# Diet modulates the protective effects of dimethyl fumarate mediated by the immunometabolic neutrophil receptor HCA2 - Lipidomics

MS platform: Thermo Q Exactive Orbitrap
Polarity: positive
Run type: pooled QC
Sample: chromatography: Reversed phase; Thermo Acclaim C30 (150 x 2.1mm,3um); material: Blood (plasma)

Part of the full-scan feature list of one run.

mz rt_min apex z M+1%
1538.111 7.96 8.6e6 1 95
1641.087 7.96 6.2e6 1 90
1610.106 7.96 5.0e6 1 99
1561.097 7.96 4.8e6 - -
1667.105 7.96 4.8e6 1 96
1195.329 7.96 4.7e6 2 146
586.436 7.96 4.5e6 1 43
1663.068 7.96 3.8e6 1 94
738.540 7.96 2.3e6 1 55
1207.832 7.96 2.0e6 2 103
1654.096 7.96 2.0e6 1 104
1182.823 7.96 2.0e6 2 71
1637.592 7.96 1.4e6 - -
1229.828 7.96 1.4e6 - -
1625.092 7.96 1.2e6 - -
1585.602 7.96 1.1e6 - -
1598.610 7.96 1.1e6 2 138
1648.587 7.96 1.1e6 2 152
841.617 7.96 9.0e5 1 78
1635.581 7.96 8.2e5 - -
1677.082 7.96 7.8e5 - -
914.637 7.96 6.9e5 2 114
1257.806 7.96 6.0e5 - -
1698.562 7.96 5.9e5 2 140
714.505 7.96 5.4e5 - -
573.486 7.96 4.6e5 - -
902.573 8.01 1.2e7 1 48
872.536 8.01 8.7e6 1 59
885.546 8.01 4.3e6 1 63
907.529 8.01 4.0e6 1 52
820.524 8.01 3.8e6 1 50
1689.085 8.01 3.2e6 1 90
805.052 8.01 2.0e6 - -
664.527 8.01 2.0e6 1 53
1551.117 8.01 2.0e6 - -
1711.068 8.01 1.9e6 1 110
1573.099 8.01 1.8e6 1 112
940.521 8.01 1.2e6 - -
745.478 8.01 8.6e5 - -
1219.828 8.01 8.0e5 - -
790.572 8.01 7.5e5 - -
1624.088 8.01 7.2e5 - -
911.615 8.01 6.7e5 - -
1766.047 8.01 5.6e5 - -
1220.336 8.01 4.2e5 - -
852.558 8.07 8.1e6 1 43
790.534 8.07 4.1e6 1 57
857.519 8.07 3.6e6 1 47
835.532 8.07 2.6e6 1 56
764.522 8.07 2.4e6 1 40
1617.087 8.07 1.8e6 1 95
1640.071 8.07 1.7e6 - -
929.508 8.07 1.6e6 - -
777.586 8.07 1.1e6 - -
889.526 8.07 7.9e5 1 59
862.507 8.07 7.4e5 - -
1546.084 8.07 6.7e5 - -
1721.070 8.07 6.4e5 - -
1008.512 8.07 5.1e5 - -
878.567 8.13 6.2e6 1 51
879.495 8.13 1.6e6 - -
779.605 8.13 8.5e5 - -
892.626 8.13 6.3e5 2 95
844.585 8.13 4.8e5 - -
601.518 8.19 9.9e6 1 42
816.550 8.19 3.6e6 1 57
1476.856 8.19 3.2e6 - -
882.598 8.19 2.4e6 1 54
822.526 8.19 1.5e6 - -
884.534 8.19 1.3e6 - -
690.540 8.19 7.6e5 - -
1605.087 8.19 7.6e5 - -
623.503 8.25 9.3e6 1 44
740.559 8.25 9.3e6 1 46
816.589 8.25 4.5e6 1 53
839.552 8.25 4.3e6 1 52
794.512 8.25 1.8e6 - -
714.542 8.25 1.3e6 - -
801.581 8.25 7.6e5 - -
1627.075 8.25 6.7e5 - -
871.114 8.25 4.5e5 - -
846.522 8.29 6.6e6 1 45
740.522 8.29 2.9e6 1 50
1549.102 8.29 6.8e5 - -
805.618 8.34 9.7e6 - -
896.535 8.34 8.5e6 1 57
1610.108 8.34 5.7e6 1 107
649.517 8.34 2.5e6 1 52
1668.105 8.34 1.4e6 - -
2037.391 8.39 9.5e6 1 104
1576.127 8.39 6.2e6 1 98
766.573 8.39 5.0e6 1 47
1550.108 8.39 4.8e6 1 149
1623.114 8.39 4.4e6 2 138
1574.115 8.39 2.9e6 - -
1459.120 8.39 2.7e6 1 112
1220.340 8.39 2.6e6 2 130
1486.138 8.39 2.5e6 - -
1654.099 8.39 1.6e6 - -
845.520 8.39 1.5e6 - -
1960.899 8.39 1.1e6 - -
2037.894 8.43 1.0e7 1 71
1986.392 8.43 9.9e6 1 56
2389.671 8.43 6.9e6 1 75
1634.613 8.43 6.6e6 1 93
685.561 8.43 6.2e6 - -
1531.618 8.43 6.0e6 - -
1572.623 8.43 5.6e6 1 71
2439.668 8.43 4.7e6 1 181
1987.895 8.43 4.6e6 1 53
1582.615 8.43 4.4e6 2 194
1231.332 8.43 4.1e6 2 115
807.672 8.43 3.9e6 - -
1974.905 8.43 3.4e6 - -
1179.829 8.43 3.3e6 2 192
1428.122 8.43 3.2e6 - -
1571.619 8.43 3.2e6 - -
2027.905 8.43 2.9e6 - -
2015.909 8.43 2.6e6 - -
1639.589 8.43 2.4e6 - -
2025.898 8.43 2.4e6 2 173
790.577 8.43 2.1e6 - -
2415.673 8.43 1.7e6 - -
2020.387 8.43 1.5e6 2 123
818.056 8.43 1.4e6 - -
776.577 8.50 1.0e7 1 34
1535.157 8.50 9.8e6 1 93
1648.123 8.50 3.1e6 - -
716.554 8.50 3.0e6 - -
1999.898 8.50 2.9e6 1 68
1233.344 8.50 1.8e6 - -
2403.681 8.50 1.7e6 - -
2001.399 8.50 1.5e6 - -
1647.114 8.50 1.4e6 - -
1678.097 8.50 1.3e6 - -
1560.621 8.50 9.0e5 - -
1664.159 8.56 1.2e7 1 96
802.593 8.56 5.2e6 1 57
1557.129 8.56 3.9e6 1 87
1604.081 8.56 2.7e6 - -
1596.624 8.56 2.4e6 2 130
1244.339 8.56 2.2e6 - -
1598.125 8.56 2.1e6 - -
1652.084 8.56 1.8e6 - -
1598.616 8.56 1.7e6 - -
728.519 8.63 9.1e6 1 47
599.502 8.63 8.1e6 - -
1630.103 8.63 2.0e6 - -
1560.093 8.67 8.4e6 - -
794.566 8.67 7.9e6 - -
826.595 8.67 2.8e6 - -
1488.093 8.74 8.0e6 1 77
625.517 8.74 8.0e6 - -
1520.205 8.74 6.9e6 - -
796.582 8.74 5.8e6 - -
2344.164 8.79 7.2e6 - -
2343.672 8.79 6.8e6 1 107
1586.611 8.79 6.6e6 1 74
623.503 8.79 6.5e6 - -
1965.894 8.79 5.7e6 - -
1941.896 8.79 4.1e6 - -
2318.654 8.79 3.0e6 - -
1607.103 8.79 2.8e6 - -
1563.621 8.79 2.6e6 - -
1195.328 8.79 2.5e6 2 136
1954.392 8.79 2.4e6 2 317
2359.696 8.85 6.9e6 1 98
1977.389 8.85 6.6e6 2 193
1575.116 8.85 6.3e6 2 183
1184.338 8.85 4.1e6 2 127
2306.683 8.85 3.9e6 1 85
2356.167 8.85 3.2e6 2 205
1958.391 8.85 3.1e6 - -
2366.670 8.85 2.8e6 - -
1591.591 8.85 2.3e6 - -
2367.173 8.85 1.9e6 2 426
2330.666 8.85 1.7e6 1 128
1989.892 8.85 1.6e6 - -
1573.100 8.90 5.2e6 1 60
575.501 8.90 3.6e6 - -
1551.137 8.97 7.1e6 - -
790.539 8.97 5.1e6 - -
2324.694 9.02 1.1e7 - -
1490.113 9.02 9.7e6 1 108
1501.112 9.02 6.6e6 - -
1946.874 9.02 3.7e6 - -
1580.600 9.02 3.1e6 - -
705.588 9.07 1.2e7 1 38
2300.704 9.07 9.7e6 1 63
2321.179 9.07 4.9e6 2 293
2675.959 9.07 2.6e6 - -
1516.931 9.13 1.2e7 - -
1517.336 9.13 1.2e7 - -
2296.167 9.13 1.1e7 2 307
1555.589 9.13 1.0e7 2 282
1568.594 9.13 9.4e6 - -
1527.618 9.13 9.2e6 2 131
1516.970 9.13 8.3e6 - -
758.681 9.13 8.2e6 - -
2308.681 9.13 7.2e6 2 255
379.027 9.13 5.8e6 - -
1914.887 9.13 5.4e6 - -
379.277 9.13 4.8e6 - -
1148.844 9.13 3.8e6 - -
2301.174 9.13 3.7e6 2 166
2314.175 9.13 3.1e6 - -
2679.478 9.13 2.1e6 - -
1929.895 9.19 1.0e7 2 134
1159.829 9.19 1.0e7 1 38
1540.622 9.19 9.7e6 1 71
1935.886 9.19 7.6e6 - -
1160.337 9.19 6.3e6 1 52
1942.392 9.19 5.0e6 2 191
1921.924 9.19 4.9e6 - -
2325.197 9.19 4.5e6 1 87
1948.389 9.19 4.3e6 - -
1159.332 9.19 4.3e6 - -
1927.386 9.19 3.8e6 - -
2334.179 9.19 3.6e6 2 195
651.531 9.19 3.4e6 - -
796.522 9.19 2.9e6 1 73
1929.390 9.19 2.4e6 - -
2315.671 9.19 1.6e6 - -
721.476 9.19 1.5e6 - -
1172.841 9.24 1.2e7 1 51
1955.913 9.24 9.0e6 2 140
1173.345 9.24 7.7e6 2 83
2348.201 9.24 7.0e6 2 193
1583.110 9.24 6.2e6 - -
2326.712 9.24 5.2e6 - -
1583.618 9.24 4.1e6 - -
1581.097 9.24 3.3e6 2 122
2343.674 9.24 1.4e6 - -
770.567 9.30 1.1e7 1 46
1969.420 9.30 8.1e6 - -
1577.134 9.30 7.9e6 2 150
1969.922 9.30 7.8e6 1 69
1185.345 9.30 6.7e6 2 116
1566.641 9.30 6.4e6 - -
1590.645 9.30 5.0e6 1 63
2350.702 9.30 4.8e6 - -
1174.857 9.30 4.2e6 - -
1968.410 9.30 4.0e6 - -
2373.707 9.30 3.6e6 - -
1982.426 9.30 3.5e6 - -
1199.358 9.30 3.3e6 - -
1971.424 9.30 3.0e6 - -
1981.931 9.30 3.0e6 1 105
822.539 9.30 2.3e6 - -
1994.921 9.30 1.5e6 - -
609.522 9.30 1.4e6 - -
1550.114 9.36 1.1e7 1 108
816.590 9.36 4.7e6 - -
837.551 9.36 2.6e6 - -
703.577 9.36 2.5e6 - -
1199.865 9.36 2.1e6 - -
1612.129 9.36 1.7e6 - -
2398.698 9.36 1.4e6 - -
2371.693 9.36 1.2e6 - -
717.591 9.41 8.3e6 1 49
846.597 9.41 4.3e6 1 63
1559.171 9.47 1.0e7 1 149
842.626 9.47 8.6e6 1 55
1535.172 9.47 8.6e6 - -
1614.142 9.47 4.8e6 1 96
1573.188 9.47 2.4e6 - -
690.541 9.47 2.0e6 - -
1603.649 9.47 1.3e6 1 101
1505.212 9.53 1.1e7 - -
575.502 9.53 9.8e6 1 45
1549.191 9.53 5.1e6 - -
1638.139 9.53 3.1e6 1 107
1499.174 9.58 7.4e6 - -
1555.149 9.58 6.9e6 1 113
1600.166 9.58 5.2e6 1 106
1645.116 9.58 4.6e6 1 108
751.600 9.58 4.1e6 - -
1504.127 9.58 1.7e6 - -
717.560 9.58 9.4e5 - -
1530.145 9.65 8.7e6 1 94
1797.102 9.65 3.7e6 - -
1717.116 9.65 3.6e6 1 72
341.304 9.65 2.9e6 - -
1633.121 9.65 2.5e6 1 74
1495.146 9.65 1.8e6 - -
1680.143 9.65 1.3e6 - -
1574.149 9.71 6.9e6 1 101
1552.154 9.71 6.3e6 1 48
601.518 9.71 5.6e6 1 50
1721.153 9.71 5.5e6 1 98
1519.178 9.71 4.9e6 - -
1693.121 9.71 4.6e6 1 96
1668.196 9.71 3.3e6 - -
931.524 9.71 1.9e6 - -
1720.139 9.71 1.6e6 - -
1526.199 9.71 1.1e6 - -
706.540 9.71 5.3e5 - -
1665.158 9.77 1.8e6 - -
1716.104 9.77 1.2e6 - -
1743.139 9.77 1.0e6 1 88
743.608 9.77 9.5e5 - -
1580.163 9.82 9.7e6 1 94
1604.164 9.82 5.1e6 1 84
788.556 9.82 4.8e6 1 53
774.544 9.82 4.5e6 1 46
1630.181 9.82 3.5e6 1 95
1647.130 9.82 3.2e6 1 98
1659.140 9.82 2.5e6 1 70
1683.136 9.82 1.7e6 1 117
716.557 9.82 1.6e6 - -
1627.149 9.82 1.5e6 - -
814.570 9.82 1.4e6 - -
1615.650 9.82 8.8e5 - -
714.541 9.82 7.0e5 - -
829.618 9.88 8.7e6 1 47
863.563 9.88 5.5e6 1 51
885.546 9.88 5.3e6 1 76
1670.119 9.88 2.0e6 - -
1705.118 9.88 9.4e5 - -
843.583 9.88 9.2e5 - -
780.552 9.94 1.1e7 1 45
1469.013 9.94 7.9e6 1 87
1447.030 9.94 4.3e6 1 103
1473.045 9.94 3.2e6 1 88
844.621 9.94 2.8e6 1 53
804.612 9.94 2.6e6 1 47
812.545 9.94 2.5e6 1 48
907.529 9.94 1.7e6 - -
828.550 9.94 6.5e5 - -
711.566 10.00 1.2e7 1 43
766.539 10.00 1.2e7 1 54
723.510 10.00 1.1e7 - -
570.547 10.00 7.8e6 1 38
701.409 10.00 4.6e6 - -
1197.879 10.00 4.4e6 - -
1495.026 10.00 3.9e6 1 89
439.203 10.00 3.3e6 - -
708.511 10.00 3.0e6 - -
1481.019 10.00 2.2e6 - -
1439.047 10.00 1.7e6 - -
740.557 10.00 1.5e6 1 44
805.553 10.00 1.4e6 - -
1520.030 10.00 1.2e6 - -
1458.014 10.05 3.8e6 1 57
651.535 10.05 3.1e6 1 50
609.524 10.05 2.0e6 - -
848.538 10.05 1.1e6 1 50
1541.174 10.10 6.2e6 - -
862.555 10.10 5.1e6 - -
764.558 10.10 4.7e6 1 48
1536.177 10.10 3.8e6 - -
886.631 10.10 3.0e6 1 51
900.569 10.10 2.3e6 1 52
793.556 10.10 1.2e6 - -
1566.186 10.16 6.7e6 - -
1600.165 10.16 4.1e6 1 105
820.581 10.16 4.0e6 1 46
1562.187 10.16 3.8e6 1 125
1574.151 10.16 3.4e6 - -
1527.156 10.16 2.0e6 - -
1589.164 10.16 1.9e6 - -
792.552 10.16 1.4e6 - -
1552.169 10.21 1.1e7 1 103
1582.180 10.21 8.6e6 1 92
874.555 10.21 5.8e6 1 51
784.510 10.21 5.4e6 1 54
822.540 10.21 3.5e6 1 55
810.538 10.21 2.8e6 - -
1603.657 10.21 2.7e6 - -
1211.866 10.21 2.4e6 2 84
1590.653 10.21 2.4e6 - -
1198.363 10.21 2.2e6 1 90
1592.658 10.21 1.7e6 - -
1581.659 10.21 1.2e6 - -
1205.366 10.21 1.2e6 - -
1606.186 10.28 8.5e6 1 93
750.544 10.28 7.5e6 1 51
1615.151 10.28 2.9e6 - -
1237.376 10.28 2.9e6 - -
785.664 10.28 2.7e6 - -
577.520 10.28 2.1e6 - -
1535.119 10.28 2.1e6 - -
1598.655 10.28 1.5e6 - -
1658.142 10.28 1.3e6 - -
1599.151 10.28 1.1e6 - -
1640.159 10.33 1.2e7 1 106
1628.198 10.33 7.0e6 - -
924.570 10.33 5.4e6 - -
1224.368 10.33 3.0e6 - -
1628.660 10.33 2.5e6 - -
1615.657 10.33 2.2e6 - -
1617.661 10.33 1.7e6 - -
1627.177 10.33 1.6e6 - -
811.525 10.33 1.1e6 - -
2028.942 10.33 9.9e5 - -
1590.143 10.40 1.2e7 1 99
833.653 10.40 4.3e6 - -
653.550 10.40 4.2e6 - -
2021.953 10.40 1.4e6 - -
1995.939 10.40 1.4e6 - -
